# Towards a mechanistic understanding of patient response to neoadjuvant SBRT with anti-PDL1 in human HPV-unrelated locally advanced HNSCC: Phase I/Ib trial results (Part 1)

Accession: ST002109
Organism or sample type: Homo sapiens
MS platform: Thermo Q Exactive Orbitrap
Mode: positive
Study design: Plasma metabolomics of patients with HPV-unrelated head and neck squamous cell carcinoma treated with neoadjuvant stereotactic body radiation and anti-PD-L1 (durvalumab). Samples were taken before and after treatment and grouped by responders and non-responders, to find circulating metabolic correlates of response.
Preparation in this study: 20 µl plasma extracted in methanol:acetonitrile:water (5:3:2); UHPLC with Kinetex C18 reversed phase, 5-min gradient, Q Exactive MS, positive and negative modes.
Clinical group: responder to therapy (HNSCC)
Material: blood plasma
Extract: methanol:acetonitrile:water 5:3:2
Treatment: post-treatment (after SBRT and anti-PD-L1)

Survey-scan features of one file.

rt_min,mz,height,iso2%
3.83,114.017,4.1e5,-
3.84,522.356,3.9e6,-
3.84,156.991,3.2e6,39
3.84,167.999,2.2e6,-
3.84,524.372,1.6e6,6
3.84,343.286,9.9e5,-
3.84,149.988,9.1e5,-
3.84,97.077,7.0e5,-
3.84,346.009,6.9e5,-
3.84,198.017,4.6e5,-
3.84,153.993,4.5e5,-
3.84,544.339,4.2e5,-
3.84,83.061,7.1e7,-
3.84,84.082,2.5e6,-
3.84,195.994,1.6e6,-
3.84,84.058,6.1e5,-
3.84,116.525,4.1e5,-
3.85,369.352,5.7e5,-
3.86,74.097,1.9e6,-
3.87,110.521,4.5e5,-
3.87,115.964,4.3e5,-
3.89,288.641,8.4e5,-
3.89,512.335,4.5e5,-
3.92,68.994,1.5e6,-
3.92,131.930,5.1e5,-
3.92,78.000,4.3e5,-
3.93,110.020,1.3e8,-
3.93,89.507,1.5e7,-
3.93,110.522,1.0e7,-
3.93,109.023,8.1e6,-
3.93,88.510,9.7e5,-
3.93,109.525,7.6e5,-
3.93,99.014,6.5e5,-
3.93,97.515,6.1e5,-
3.93,117.028,5.5e5,-
3.93,180.022,4.5e5,-
3.93,172.956,6.8e6,32
3.93,213.983,5.2e6,30
3.93,130.534,2.6e6,-
3.93,90.009,1.1e6,-
3.93,104.108,9.8e5,-
3.93,76.040,7.2e5,-
3.93,74.061,5.8e5,-
3.93,328.915,5.5e5,13
3.94,154.990,6.0e7,-
3.94,196.017,7.0e6,-
3.94,224.012,1.7e6,-
3.94,155.991,1.3e6,-
3.94,194.022,4.9e5,-
3.95,182.985,2.1e7,-
3.95,113.964,9.9e6,5
3.95,98.513,9.7e6,-
3.95,138.995,2.7e6,-
3.95,141.959,2.5e6,-
3.95,110.519,1.5e6,-
3.95,180.990,1.3e6,-
3.95,137.988,1.2e6,-
3.95,200.996,6.3e5,-
3.95,97.969,4.7e5,-
3.95,170.961,4.5e5,-
3.95,155.987,3.9e5,-
3.96,152.995,4.0e6,-
3.97,68.994,1.4e6,-
3.97,111.969,6.6e5,-
3.97,117.028,4.3e5,-
3.97,90.008,4.3e5,-
4.00,86.097,5.9e5,-
4.01,143.040,1.0e6,51
4.01,158.003,9.3e5,-
4.01,199.029,6.8e5,-
4.01,171.035,6.2e5,-
4.01,130.008,5.3e5,-
4.01,126.972,5.1e5,-
4.01,173.030,3.9e5,-
4.04,68.994,6.5e5,-
4.06,110.522,3.1e6,-
4.15,110.522,1.7e6,-
4.15,114.067,4.1e5,-
